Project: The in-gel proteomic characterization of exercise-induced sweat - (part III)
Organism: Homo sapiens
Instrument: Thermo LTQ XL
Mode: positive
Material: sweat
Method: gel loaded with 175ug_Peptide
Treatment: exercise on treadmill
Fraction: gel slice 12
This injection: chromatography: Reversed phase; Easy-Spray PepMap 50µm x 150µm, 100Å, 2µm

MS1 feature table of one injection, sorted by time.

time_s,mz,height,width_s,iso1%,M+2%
2740,1314.775,1.5e5,47,59,24
2740,927.654,1.4e5,28,-,-
2740,894.009,1.4e5,37,56,-
2740,1390.727,1.4e5,37,114,-
2740,666.284,1.4e5,57,16,-
2740,1390.978,1.3e5,28,-,-
2740,1138.594,1.3e5,56,93,-
2740,1142.597,1.2e5,28,-,-
2740,1110.337,1.2e5,37,-,-
2740,850.442,1.2e5,84,37,-
2740,409.219,1.2e5,75,18,-
2740,1106.833,1.2e5,28,15,-
2740,1110.180,1.1e5,37,-,-
2740,1109.980,1.1e5,28,21,-
2740,1065.086,1.1e5,56,135,-
2740,1139.342,1.1e5,38,-,-
2740,845.448,1.0e5,84,33,-
2740,1110.898,1.0e5,57,18,-
2740,1109.780,1.0e5,37,35,-
2740,560.785,1.0e5,37,50,-
2740,1171.368,9.7e4,37,-,-
2740,590.326,9.6e4,47,24,-
2740,1143.911,9.0e4,37,179,-
2740,1110.379,8.7e4,56,-,-
2740,1109.579,8.5e4,47,-,-
2740,710.839,8.4e4,38,54,-
2740,1036.312,8.3e4,38,-,-
2740,1107.178,7.8e4,28,-,-
2740,458.188,7.8e4,57,-,-
2740,523.262,7.4e4,38,-,-
2740,1003.545,7.3e4,38,-,-
2740,927.987,7.3e4,28,-,-
2740,1427.860,7.3e4,84,92,-
2740,1391.478,7.1e4,65,-,-
2740,636.346,7.0e4,66,-,-
2740,489.278,6.9e4,38,-,-
2740,1111.232,6.9e4,37,-,-
2740,661.363,6.8e4,84,25,-
2740,657.891,6.7e4,66,84,-
2740,376.194,6.5e4,38,-,-
2740,1107.377,6.3e4,47,-,-
2740,1343.704,6.1e4,47,29,-
2740,1138.340,5.9e4,47,-,-
2740,1420.671,5.9e4,57,48,31
2740,1109.180,5.7e4,28,-,-
2740,480.220,5.6e4,75,-,-
2740,496.264,5.6e4,47,49,-
2740,390.188,5.5e4,84,45,-
2740,765.353,5.3e4,47,-,-
2740,1107.334,5.3e4,28,-,-
2740,412.146,5.0e4,47,-,-
2740,1109.377,4.9e4,66,-,-
2740,526.335,4.8e4,57,-,-
2740,430.157,4.8e4,122,-,-
2740,1117.183,4.7e4,38,-,-
2740,589.296,4.7e4,37,-,-
2740,1220.283,4.7e4,38,135,-
2740,1106.977,4.6e4,28,47,-
2740,1110.230,4.6e4,66,-,-
2740,506.236,4.3e4,38,-,-
2740,1106.080,4.3e4,38,79,-
2740,359.171,4.1e4,47,-,-
2740,762.342,4.1e4,47,-,-
2740,877.526,3.9e4,47,-,-
2740,429.173,3.9e4,66,-,-
2740,1344.208,3.9e4,37,-,-
2740,601.348,3.8e4,37,-,-
2740,673.403,3.8e4,37,-,-
2740,1000.619,3.8e4,75,43,-
2740,1137.679,3.7e4,47,-,-
2740,963.526,3.7e4,47,-,-
2740,1258.165,3.7e4,47,-,-
2740,990.610,3.6e4,47,-,-
2740,1107.778,3.5e4,66,-,-
2740,383.302,3.4e4,47,-,-
2740,740.467,3.4e4,47,-,-
2740,646.318,3.4e4,47,-,-
2740,558.215,3.4e4,38,-,-
2740,438.173,3.2e4,66,-,-
2740,1096.081,3.2e4,65,-,-
2740,1115.336,3.1e4,47,-,-
2740,609.263,3.1e4,85,-,-
2740,924.983,2.9e4,75,114,-
2740,425.725,2.9e4,75,-,-
2740,413.251,2.8e4,103,-,-
2740,1092.573,2.8e4,47,-,-
2740,1053.543,2.7e4,75,-,-
2740,375.203,2.7e4,85,-,-
2740,579.288,2.6e4,38,-,-
2740,1565.844,2.4e4,66,83,-
2740,752.503,2.4e4,66,-,-
2740,775.370,2.4e4,141,-,-
2740,473.214,2.4e4,56,-,-
2740,530.236,2.3e4,75,-,-
2740,1147.849,2.3e4,111,-,-
2740,644.278,2.3e4,75,-,-
2740,1040.059,2.2e4,66,-,-
2740,1548.730,2.2e4,57,-,-
2740,1134.336,2.2e4,94,-,-
2740,1136.091,2.1e4,47,-,-
2740,772.944,2.1e4,47,-,-
2740,405.177,2.1e4,75,-,-
2740,1560.906,2.1e4,112,-,-
2740,1265.738,2.0e4,66,-,-
2740,414.198,1.9e4,66,-,-
2740,1127.580,1.9e4,85,-,-
2740,1128.678,1.9e4,75,-,-
2740,899.572,1.9e4,122,-,-
2740,394.136,1.8e4,94,-,-
2740,1695.890,1.5e4,94,-,-
2740,552.241,1.5e4,66,-,-
2740,745.327,1.5e4,94,-,-
2740,1394.781,1.4e4,66,-,-
2740,626.424,1.4e4,141,-,-
2740,930.654,1.3e4,94,-,-
2749,1470.775,2.8e5,27,68,26
2749,714.433,1.3e5,37,77,-
2749,735.890,1.1e5,37,-,-
2749,1291.629,7.8e4,66,67,-
2749,1096.332,7.6e4,47,131,-
2749,1068.071,7.2e4,66,-,-
2749,1107.579,5.7e4,57,-,-
2749,1116.983,4.6e4,94,-,-
2749,1138.242,4.1e4,37,65,-
2749,1106.332,3.9e4,141,-,-
2749,439.722,3.8e4,66,35,-
2749,639.419,3.7e4,113,-,-
2749,927.319,3.6e4,103,-,-
2749,1138.569,3.3e4,94,161,-
2749,1296.305,2.9e4,47,243,-
2749,1118.781,2.8e4,169,-,-
2749,372.151,2.4e4,37,-,-
2749,861.411,2.1e4,84,-,-
2749,1343.205,1.9e4,75,-,-
2749,786.488,1.9e4,103,-,-
2749,1106.775,1.9e4,47,-,-
2749,853.551,1.9e4,47,-,-
2749,1275.176,1.8e4,75,-,-
2749,1105.559,1.8e4,66,-,-
2749,534.231,1.7e4,94,-,-
2749,498.340,1.7e4,197,-,-
2749,1072.884,1.7e4,75,-,-
2749,1170.868,1.6e4,66,-,-
2749,1181.605,1.6e4,66,324,-
2749,860.427,1.5e4,85,-,-
2749,442.230,1.5e4,122,-,-
2749,1146.597,1.2e4,75,-,-
2759,1118.581,3.3e4,66,40,-
2759,1118.381,2.6e4,47,-,-
2759,1119.182,1.6e4,84,-,-
2759,707.384,1.3e4,198,-,-
2759,761.358,1.1e4,198,-,-
2768,774.869,2.0e4,113,-,-
2768,1099.325,7.8e3,56,-,-
2768,1266.743,7.4e3,151,-,-
2787,1297.641,2.9e4,47,-,-
2787,1073.218,1.9e4,103,-,-
2787,1114.385,1.9e4,123,-,-
2787,925.150,1.8e4,132,-,-
2787,1001.536,1.2e4,179,-,-
2787,366.140,1.1e4,181,-,-
2787,1549.734,1.1e4,114,-,-
2787,454.241,9.2e3,104,-,-
2787,1092.826,7.4e3,75,-,-
2787,1203.147,7.2e3,56,-,-
2787,1150.594,6.7e3,85,-,-
2796,1337.725,9.9e3,141,-,-
2796,524.266,7.0e3,151,-,-
2805,1035.310,8.3e3,181,-,-
2815,1118.982,2.2e4,189,-,-
2815,1437.746,1.3e4,152,-,-
2815,1205.122,1.3e4,46,99,-
2815,1117.583,1.2e4,66,-,-
2815,1121.979,1.0e4,85,-,-
2815,1073.084,8.2e3,85,120,-
2815,972.732,8.0e3,85,-,-
2824,515.282,1.6e4,94,-,-
2824,1205.373,1.3e4,160,-,-
2824,1123.572,9.2e3,151,-,-
2833,1140.096,3.3e4,76,183,-
2833,1242.619,2.7e4,29,-,-
2833,1201.375,2.7e4,95,-,-
2833,1243.398,1.8e4,66,-,-
2833,1201.119,1.7e4,67,152,-
2833,871.432,1.6e4,57,-,-
2833,1243.646,1.6e4,95,-,-
2833,383.266,1.4e4,85,-,-
2833,646.819,1.2e4,113,-,-
2833,1170.868,1.1e4,104,-,-
2833,1121.378,8.7e3,67,-,-
2833,1092.328,8.5e3,105,-,-
2833,1274.675,6.9e3,95,-,-
2843,1268.659,2.0e4,48,-,-
2843,1268.910,1.8e4,48,-,-
2843,1264.155,1.8e4,57,-,-
2843,1437.246,1.2e4,124,-,-
2843,972.981,1.1e4,143,-,-
2843,1134.088,1.0e4,123,-,-
2843,1390.225,1.0e4,95,-,-
2843,1139.242,8.8e3,124,-,-
